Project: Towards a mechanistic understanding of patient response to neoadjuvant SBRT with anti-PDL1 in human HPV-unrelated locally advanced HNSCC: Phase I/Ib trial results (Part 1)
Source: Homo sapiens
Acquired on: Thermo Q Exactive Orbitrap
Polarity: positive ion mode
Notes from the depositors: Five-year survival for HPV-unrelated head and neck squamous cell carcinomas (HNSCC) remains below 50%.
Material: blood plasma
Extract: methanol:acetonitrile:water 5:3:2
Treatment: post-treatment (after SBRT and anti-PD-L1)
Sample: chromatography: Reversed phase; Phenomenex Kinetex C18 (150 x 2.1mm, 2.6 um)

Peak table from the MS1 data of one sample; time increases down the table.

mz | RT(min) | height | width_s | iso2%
183.113 | 1.02 | 2.8e4 | 11 | -
165.091 | 1.02 | 2.6e4 | 27 | -
142.123 | 1.02 | 2.4e4 | 4 | -
227.164 | 1.03 | 2.3e4 | 13 | -
154.069 | 1.03 | 2.6e4 | 2 | -
211.133 | 1.03 | 1.9e4 | 4 | -
184.061 | 1.04 | 3.4e4 | 13 | -
73.029 | 1.04 | 2.5e4 | 2 | -
154.123 | 1.04 | 2.5e4 | 10 | -
253.216 | 1.05 | 2.7e4 | 19 | -
172.170 | 1.05 | 2.7e4 | 15 | -
200.201 | 1.05 | 2.7e4 | 26 | -
594.158 | 1.05 | 2.7e4 | 25 | -
241.179 | 1.05 | 2.2e4 | 6 | -
213.149 | 1.06 | 2.7e4 | 6 | -
102.533 | 1.07 | 2.2e4 | 4 | -
595.136 | 1.07 | 2.7e4 | 17 | -
203.066 | 1.08 | 7.5e4 | 2 | -
157.061 | 1.08 | 2.9e4 | 2 | -
160.076 | 1.08 | 2.7e4 | 5 | -
149.019 | 1.08 | 2.4e4 | 4 | -
129.055 | 1.09 | 1.1e5 | 4 | -
92.523 | 1.09 | 2.8e4 | 10 | -
117.960 | 1.09 | 2.2e4 | 6 | -
113.097 | 1.09 | 2.2e4 | 3 | -
204.123 | 1.09 | 1.9e4 | 2 | -
135.117 | 1.10 | 2.9e4 | 38 | -
156.984 | 1.10 | 2.6e4 | 4 | -
247.129 | 1.10 | 2.6e4 | 8 | -
97.065 | 1.10 | 2.5e4 | 27 | -
180.087 | 1.10 | 2.2e4 | 2 | -
91.055 | 1.10 | 2.2e4 | 2 | -
237.221 | 1.12 | 2.7e4 | 42 | -
322.077 | 1.12 | 4.8e4 | 8 | -
153.074 | 1.12 | 3.3e4 | 11 | -
269.107 | 1.12 | 2.5e4 | 10 | -
190.086 | 1.12 | 2.4e4 | 6 | -
215.164 | 1.12 | 2.1e4 | 4 | -
269.247 | 1.13 | 2.5e4 | 10 | -
73.029 | 1.13 | 2.0e4 | 4 | -
128.118 | 1.14 | 2.0e4 | 5 | -
389.111 | 1.14 | 2.5e5 | 40 | -
345.129 | 1.14 | 2.5e5 | 8 | -
328.103 | 1.14 | 1.5e5 | 8 | -
434.170 | 1.14 | 1.2e5 | 6 | -
149.045 | 1.14 | 1.1e5 | 63 | -
225.060 | 1.14 | 9.2e4 | 66 | -
299.062 | 1.14 | 9.0e4 | 59 | -
373.160 | 1.14 | 8.7e4 | 7 | -
350.084 | 1.14 | 7.0e4 | 9 | -
156.991 | 1.14 | 5.9e4 | 33 | -
225.043 | 1.14 | 5.4e4 | 64 | -
131.049 | 1.14 | 5.3e4 | 20 | -
391.284 | 1.14 | 4.6e4 | 63 | -
118.066 | 1.14 | 4.5e4 | 25 | -
231.061 | 1.14 | 4.3e4 | 8 | -
103.055 | 1.14 | 2.9e4 | 18 | -
337.075 | 1.14 | 2.6e4 | 17 | -
263.149 | 1.14 | 2.4e4 | 11 | -
359.028 | 1.14 | 2.4e4 | 12 | -
76.077 | 1.14 | 2.4e4 | 17 | -
200.092 | 1.14 | 2.4e4 | 22 | -
284.266 | 1.14 | 2.2e4 | 14 | -
466.128 | 1.14 | 2.2e4 | 5 | -
668.177 | 1.14 | 2.1e4 | 4 | -
149.060 | 1.15 | 9.5e4 | 23 | -
299.079 | 1.15 | 5.2e4 | 64 | -
186.981 | 1.15 | 2.9e4 | 26 | -
218.984 | 1.15 | 2.4e4 | 5 | -
113.097 | 1.15 | 2.2e4 | 11 | -
88.113 | 1.15 | 2.1e4 | 7 | -
129.091 | 1.16 | 2.2e4 | 15 | -
411.094 | 1.16 | 3.0e4 | 13 | -
117.074 | 1.16 | 2.4e4 | 14 | -
129.018 | 1.16 | 2.0e4 | 9 | -
70.030 | 1.17 | 4.2e4 | 11 | -
162.007 | 1.17 | 2.4e4 | 6 | -
406.138 | 1.17 | 2.3e4 | 6 | -
186.113 | 1.17 | 1.8e4 | 4 | -
391.108 | 1.18 | 4.3e4 | 57 | -
389.973 | 1.18 | 3.1e4 | 16 | -
168.055 | 1.18 | 2.7e4 | 4 | -
331.284 | 1.18 | 2.2e4 | 8 | -
163.112 | 1.19 | 2.2e4 | 3 | -
217.105 | 1.20 | 2.7e4 | 10 | -
117.960 | 1.20 | 2.0e4 | 3 | -
130.159 | 1.21 | 2.3e4 | 15 | -
221.117 | 1.21 | 2.2e4 | 4 | -
164.921 | 1.21 | 1.9e4 | 4 | -
281.247 | 1.24 | 2.4e4 | 13 | -
269.247 | 1.24 | 2.4e4 | 10 | -
225.185 | 1.24 | 2.3e4 | 14 | -
121.065 | 1.24 | 2.2e4 | 5 | -
129.055 | 1.24 | 1.2e5 | 6 | -
482.154 | 1.24 | 3.1e4 | 54 | -
269.107 | 1.24 | 2.3e4 | 12 | -
201.148 | 1.24 | 2.2e4 | 14 | -
485.112 | 1.24 | 2.0e4 | 2 | -
613.164 | 1.24 | 2.0e4 | 6 | -
128.019 | 1.25 | 1.4e5 | 47 | -
126.972 | 1.25 | 6.2e4 | 46 | -
91.055 | 1.25 | 2.2e4 | 7 | -
80.026 | 1.25 | 2.1e4 | 6 | -
88.024 | 1.26 | 2.5e5 | 42 | -
137.096 | 1.26 | 3.7e4 | 38 | -
684.203 | 1.26 | 3.2e4 | 25 | -
71.030 | 1.26 | 2.5e4 | 12 | -
75.056 | 1.26 | 1.8e5 | 61 | -
179.107 | 1.27 | 2.6e4 | 21 | -
125.003 | 1.27 | 2.3e4 | 16 | -
188.092 | 1.27 | 1.8e4 | 4 | -
167.055 | 1.28 | 1.9e5 | 60 | -
209.092 | 1.28 | 9.4e4 | 22 | -
115.964 | 1.28 | 5.3e4 | 45 | -
374.098 | 1.28 | 3.3e4 | 44 | -
115.029 | 1.28 | 2.6e4 | 11 | -
107.050 | 1.28 | 2.3e4 | 19 | -
182.058 | 1.28 | 2.2e4 | 14 | -
168.102 | 1.28 | 2.2e4 | 3 | -
83.038 | 1.28 | 3.7e4 | 51 | -
117.055 | 1.29 | 8.2e4 | 59 | -
192.065 | 1.29 | 3.3e4 | 21 | -
667.176 | 1.29 | 3.2e4 | 33 | -
121.040 | 1.29 | 2.5e4 | 5 | -
155.975 | 1.29 | 2.2e4 | 6 | -
99.056 | 1.30 | 1.3e5 | 62 | -
301.141 | 1.30 | 3.3e4 | 34 | -
71.050 | 1.30 | 2.8e4 | 9 | -
132.004 | 1.30 | 2.4e4 | 20 | -
180.087 | 1.30 | 2.3e4 | 10 | -
79.019 | 1.31 | 2.9e5 | 47 | -
73.066 | 1.31 | 3.5e4 | 56 | -
539.146 | 1.31 | 2.4e4 | 7 | -
154.967 | 1.32 | 2.9e4 | 43 | -
658.225 | 1.32 | 2.4e4 | 5 | -
117.074 | 1.32 | 1.6e4 | 2 | -
73.029 | 1.33 | 2.5e4 | 10 | -
148.977 | 1.34 | 9.9e4 | 35 | -
150.014 | 1.34 | 7.1e4 | 45 | -
122.020 | 1.34 | 6.1e4 | 45 | -
84.960 | 1.34 | 6.0e4 | 45 | -
100.511 | 1.34 | 3.8e4 | 23 | -
612.162 | 1.34 | 3.3e4 | 45 | -
188.128 | 1.34 | 2.5e4 | 7 | -
115.070 | 1.34 | 2.5e4 | 11 | -
221.117 | 1.34 | 2.4e4 | 7 | -
130.017 | 1.34 | 2.3e4 | 11 | -
133.101 | 1.35 | 2.2e4 | 20 | -
83.537 | 1.35 | 4.6e4 | 46 | -
100.025 | 1.36 | 6.7e4 | 46 | -
156.966 | 1.36 | 3.3e4 | 24 | -
130.123 | 1.36 | 2.7e4 | 37 | -
331.284 | 1.36 | 2.3e4 | 3 | -
309.131 | 1.36 | 2.2e4 | 3 | -
215.164 | 1.36 | 2.0e4 | 4 | -
120.024 | 1.37 | 2.5e5 | 43 | -
199.988 | 1.37 | 2.4e5 | 39 | -
113.964 | 1.37 | 2.3e5 | 48 | -
148.019 | 1.37 | 2.0e5 | 45 | -
139.982 | 1.37 | 1.8e5 | 25 | -
186.956 | 1.37 | 1.5e5 | 37 | -
171.993 | 1.37 | 1.4e5 | 40 | -
176.972 | 1.37 | 1.3e5 | 39 | -
141.959 | 1.37 | 1.0e5 | 47 | -
103.039 | 1.37 | 9.6e4 | 56 | -
147.056 | 1.37 | 8.0e4 | 61 | -
127.076 | 1.37 | 6.5e4 | 45 | -
102.971 | 1.37 | 5.3e4 | 48 | -
128.043 | 1.37 | 5.0e4 | 65 | -
157.122 | 1.37 | 4.2e4 | 62 | -
120.981 | 1.37 | 4.1e4 | 46 | -
162.998 | 1.37 | 3.9e4 | 25 | -
141.066 | 1.37 | 3.5e4 | 4 | -
220.118 | 1.37 | 3.0e4 | 14 | -
230.982 | 1.37 | 2.9e4 | 9 | -
167.977 | 1.37 | 2.6e4 | 10 | -
82.015 | 1.37 | 2.2e4 | 6 | -
160.133 | 1.37 | 2.1e4 | 2 | -
107.086 | 1.38 | 2.4e4 | 17 | -
109.065 | 1.38 | 2.2e4 | 16 | -
190.107 | 1.38 | 2.2e4 | 4 | -
133.050 | 1.38 | 2.0e4 | 3 | -
180.102 | 1.40 | 3.5e4 | 22 | -
196.097 | 1.40 | 2.4e4 | 2 | -
100.033 | 1.41 | 4.4e4 | 47 | -
411.093 | 1.41 | 2.0e4 | 2 | -
594.158 | 1.42 | 2.5e4 | 3 | -
82.538 | 1.43 | 2.5e5 | 47 | -
130.967 | 1.43 | 7.0e4 | 35 | -
204.967 | 1.43 | 2.9e4 | 9 | -
169.097 | 1.43 | 2.6e4 | 11 | -
113.096 | 1.43 | 2.6e4 | 2 | -
98.513 | 1.44 | 1.9e5 | 47 | -
100.511 | 1.44 | 3.0e4 | 3 | -
71.030 | 1.44 | 2.5e4 | 5 | -
269.247 | 1.44 | 2.2e4 | 3 | -
367.991 | 1.44 | 1.6e5 | 27 | -
99.045 | 1.44 | 1.5e5 | 66 | -
480.157 | 1.44 | 1.3e5 | 64 | -
176.013 | 1.44 | 1.3e5 | 44 | -
95.044 | 1.44 | 9.4e4 | 16 | -
159.969 | 1.44 | 8.0e4 | 47 | -
215.043 | 1.44 | 5.5e4 | 17 | -
141.051 | 1.44 | 4.6e4 | 47 | -
227.983 | 1.44 | 4.2e4 | 38 | -
325.977 | 1.44 | 4.0e4 | 12 | -
88.113 | 1.44 | 3.9e4 | 12 | -
297.242 | 1.44 | 3.2e4 | 24 | -
69.071 | 1.44 | 3.0e4 | 2 | -
263.149 | 1.44 | 2.7e4 | 3 | -
130.159 | 1.44 | 2.7e4 | 3 | -
162.007 | 1.44 | 2.7e4 | 17 | -
211.133 | 1.44 | 2.5e4 | 5 | -
163.112 | 1.44 | 2.5e4 | 6 | -
85.048 | 1.44 | 2.3e4 | 8 | -
230.982 | 1.44 | 2.3e4 | 3 | -
182.985 | 1.45 | 2.2e5 | 46 | -
221.051 | 1.45 | 1.1e5 | 14 | -
131.974 | 1.45 | 7.7e4 | 49 | -
91.028 | 1.45 | 6.4e4 | 47 | -
261.039 | 1.45 | 5.3e4 | 15 | -
89.507 | 1.45 | 4.6e4 | 12 | -
216.048 | 1.45 | 4.1e4 | 12 | -
141.066 | 1.45 | 3.7e4 | 5 | -
190.993 | 1.45 | 3.3e4 | 13 | -
285.069 | 1.45 | 2.6e4 | 6 | -
187.133 | 1.45 | 2.6e4 | 8 | -
165.091 | 1.45 | 2.5e4 | 4 | -
197.117 | 1.45 | 2.4e4 | 15 | -
209.154 | 1.46 | 3.0e4 | 24 | -
105.111 | 1.46 | 1.2e5 | 17 | -
185.983 | 1.46 | 3.7e4 | 41 | -
196.126 | 1.46 | 3.1e4 | 44 | -
181.988 | 1.46 | 2.9e4 | 22 | -
129.074 | 1.46 | 2.6e4 | 8 | -
110.020 | 1.47 | 2.5e5 | 47 | -
211.169 | 1.47 | 2.8e4 | 3 | -
112.967 | 1.47 | 2.6e4 | 14 | -
264.091 | 1.47 | 2.6e4 | 10 | -
196.097 | 1.47 | 2.4e4 | 8 | -
104.031 | 1.47 | 3.3e4 | 16 | -
544.071 | 1.48 | 2.8e4 | 4 | -
150.055 | 1.48 | 2.8e4 | 4 | -
109.065 | 1.48 | 2.6e4 | 8 | -
159.065 | 1.48 | 2.3e4 | 2 | -
207.033 | 1.50 | 2.5e4 | 2 | -
156.042 | 1.51 | 8.8e4 | 7 | -
116.002 | 1.51 | 4.0e4 | 46 | -
129.091 | 1.51 | 2.1e4 | 4 | -
69.071 | 1.52 | 2.4e4 | 3 | -
360.151 | 1.52 | 2.9e4 | 6 | -
121.101 | 1.52 | 2.7e4 | 3 | -
98.014 | 1.53 | 3.5e4 | 10 | -
168.102 | 1.53 | 2.9e4 | 15 | -
129.102 | 1.53 | 2.8e4 | 3 | -
101.035 | 1.53 | 2.4e4 | 7 | -
193.122 | 1.53 | 2.1e4 | 3 | -
141.065 | 1.54 | 4.9e4 | 6 | -
113.071 | 1.54 | 2.8e5 | 68 | -
70.013 | 1.54 | 1.1e5 | 54 | -
200.072 | 1.54 | 6.9e4 | 16 | -
289.006 | 1.54 | 5.7e4 | 10 | -
127.075 | 1.54 | 5.3e4 | 7 | -
125.060 | 1.54 | 4.9e4 | 61 | -
332.206 | 1.54 | 4.6e4 | 12 | -
174.128 | 1.54 | 3.8e4 | 5 | -
279.056 | 1.54 | 3.5e4 | 9 | -
131.070 | 1.54 | 3.5e4 | 7 | -
220.118 | 1.54 | 3.3e4 | 11 | -
132.085 | 1.54 | 2.8e4 | 4 | -
536.165 | 1.54 | 2.7e4 | 4 | -
359.028 | 1.54 | 2.6e4 | 3 | -
75.045 | 1.54 | 2.6e4 | 5 | -
245.062 | 1.54 | 2.5e4 | 4 | -
190.107 | 1.54 | 2.5e4 | 7 | -
147.113 | 1.55 | 2.5e4 | 11 | -
263.149 | 1.55 | 4.0e4 | 6 | -
612.163 | 1.55 | 3.7e4 | 5 | -
182.058 | 1.55 | 3.2e4 | 6 | -
110.072 | 1.55 | 2.9e4 | 3 | -
213.149 | 1.55 | 2.7e4 | 10 | -
122.097 | 1.55 | 2.4e4 | 5 | -
99.081 | 1.55 | 2.3e4 | 2 | -
276.004 | 1.56 | 3.5e4 | 14 | -
76.077 | 1.56 | 2.5e4 | 5 | -
523.093 | 1.57 | 5.4e4 | 10 | -
309.986 | 1.57 | 4.9e4 | 8 | -
268.978 | 1.57 | 4.1e4 | 14 | -
217.105 | 1.57 | 4.0e4 | 14 | -
258.078 | 1.57 | 3.9e4 | 10 | -
150.091 | 1.57 | 3.6e4 | 5 | -
658.224 | 1.57 | 3.5e4 | 4 | -
211.169 | 1.57 | 3.2e4 | 4 | -
128.082 | 1.57 | 3.1e4 | 2 | -
135.117 | 1.57 | 2.5e4 | 9 | -
297.242 | 1.57 | 2.2e4 | 2 | -
329.030 | 1.57 | 2.3e5 | 13 | -
244.014 | 1.57 | 1.4e5 | 16 | -
464.084 | 1.57 | 1.0e5 | 9 | -
323.980 | 1.57 | 9.3e4 | 14 | -
285.040 | 1.57 | 4.9e4 | 12 | -
133.097 | 1.57 | 4.6e4 | 14 | -
128.062 | 1.57 | 3.9e4 | 61 | -
150.055 | 1.57 | 2.8e4 | 4 | -
188.128 | 1.57 | 2.6e4 | 14 | -
187.000 | 1.58 | 3.7e4 | 8 | -
184.097 | 1.58 | 3.2e4 | 28 | -
109.029 | 1.58 | 2.9e4 | 3 | -
162.007 | 1.58 | 2.5e4 | 3 | -
83.050 | 1.59 | 4.1e4 | 23 | -
507.124 | 1.59 | 3.5e4 | 6 | -
127.058 | 1.59 | 3.3e4 | 2 | -
171.077 | 1.59 | 3.1e4 | 36 | -
393.002 | 1.59 | 2.8e4 | 2 | -
107.071 | 1.59 | 2.4e4 | 10 | -
103.087 | 1.59 | 2.1e4 | 3 | -
175.774 | 1.60 | 4.5e4 | 5 | -
178.414 | 1.60 | 4.1e4 | 5 | -
69.034 | 1.60 | 3.4e4 | 55 | -
94.066 | 1.60 | 3.0e4 | 5 | -
194.081 | 1.60 | 2.9e4 | 44 | -
89.072 | 1.60 | 2.8e4 | 32 | -
129.091 | 1.60 | 2.7e4 | 4 | -
129.074 | 1.60 | 2.6e4 | 4 | -
200.201 | 1.60 | 2.6e4 | 4 | -
177.024 | 1.60 | 2.4e4 | 3 | -
85.085 | 1.60 | 2.3e4 | 3 | -
297.020 | 1.60 | 6.2e4 | 17 | -
127.075 | 1.60 | 4.9e4 | 3 | -
171.102 | 1.60 | 4.7e4 | 62 | -
207.033 | 1.60 | 2.8e4 | 6 | -
330.033 | 1.60 | 2.6e4 | 6 | -
121.101 | 1.60 | 2.0e4 | 2 | -
522.089 | 1.61 | 2.1e5 | 13 | -
581.097 | 1.61 | 6.2e4 | 7 | -
227.064 | 1.61 | 6.1e4 | 16 | -
162.112 | 1.61 | 5.7e4 | 14 | -
140.034 | 1.61 | 3.7e4 | 58 | -
131.070 | 1.61 | 3.5e4 | 4 | -
286.008 | 1.61 | 3.5e4 | 14 | -
207.086 | 1.61 | 3.3e4 | 4 | -
273.048 | 1.61 | 3.0e4 | 7 | -
335.118 | 1.61 | 2.3e4 | 2 | -
129.139 | 1.61 | 3.0e4 | 5 | -
179.107 | 1.61 | 2.8e4 | 6 | -
75.045 | 1.62 | 3.1e4 | 4 | -
306.014 | 1.63 | 5.7e4 | 12 | -
305.030 | 1.63 | 4.1e4 | 14 | -
209.053 | 1.63 | 3.4e4 | 6 | -
580.094 | 1.63 | 1.7e5 | 9 | -
227.200 | 1.63 | 6.4e4 | 64 | -
172.169 | 1.63 | 3.0e4 | 6 | -
332.048 | 1.63 | 2.9e4 | 3 | -
215.164 | 1.63 | 2.4e4 | 3 | -
121.040 | 1.64 | 7.3e4 | 5 | -
85.066 | 1.64 | 3.7e4 | 57 | -
83.537 | 1.64 | 3.0e4 | 5 | -
280.176 | 1.64 | 2.4e4 | 2 | -
360.150 | 1.64 | 2.2e4 | 2 | -
111.056 | 1.65 | 1.4e5 | 68 | -
167.070 | 1.65 | 5.9e4 | 64 | -
756.173 | 1.65 | 3.8e4 | 6 | -
210.061 | 1.65 | 3.6e4 | 6 | -
612.163 | 1.65 | 3.4e4 | 7 | -
128.082 | 1.65 | 3.1e4 | 3 | -
112.967 | 1.65 | 2.7e4 | 2 | -
571.099 | 1.65 | 2.4e4 | 2 | -
148.060 | 1.65 | 2.3e4 | 3 | -
173.117 | 1.65 | 4.6e4 | 60 | -
269.247 | 1.65 | 4.2e4 | 10 | -
221.117 | 1.65 | 3.1e4 | 3 | -
127.058 | 1.65 | 2.9e4 | 3 | -
113.024 | 1.65 | 2.8e4 | 3 | -
202.107 | 1.65 | 2.7e4 | 3 | -
140.082 | 1.65 | 2.5e4 | 3 | -
165.091 | 1.66 | 3.1e4 | 7 | -
73.029 | 1.66 | 2.5e4 | 3 | -
140.070 | 1.66 | 6.8e4 | 3 | -
281.247 | 1.66 | 2.5e4 | 4 | -
129.055 | 1.67 | 1.4e5 | 27 | -
508.188 | 1.67 | 1.7e5 | 14 | -
630.193 | 1.67 | 1.4e5 | 65 | -
271.227 | 1.67 | 7.3e4 | 66 | -
623.135 | 1.67 | 7.3e4 | 5 | -
135.081 | 1.67 | 7.1e4 | 63 | -
814.178 | 1.67 | 6.2e4 | 9 | -
127.112 | 1.67 | 5.1e4 | 6 | -
151.075 | 1.67 | 4.4e4 | 60 | -
210.112 | 1.67 | 4.3e4 | 4 | -
393.001 | 1.67 | 4.1e4 | 6 | -
931.190 | 1.67 | 3.6e4 | 5 | -
168.102 | 1.67 | 3.2e4 | 3 | -
582.207 | 1.68 | 1.8e5 | 5 | -
317.084 | 1.68 | 1.7e5 | 9 | -
215.128 | 1.68 | 1.2e5 | 65 | -
354.040 | 1.68 | 1.1e5 | 11 | -
411.172 | 1.68 | 5.6e4 | 5 | -
335.019 | 1.68 | 4.5e4 | 2 | -
660.081 | 1.68 | 4.2e4 | 6 | -
388.046 | 1.68 | 4.2e4 | 5 | -
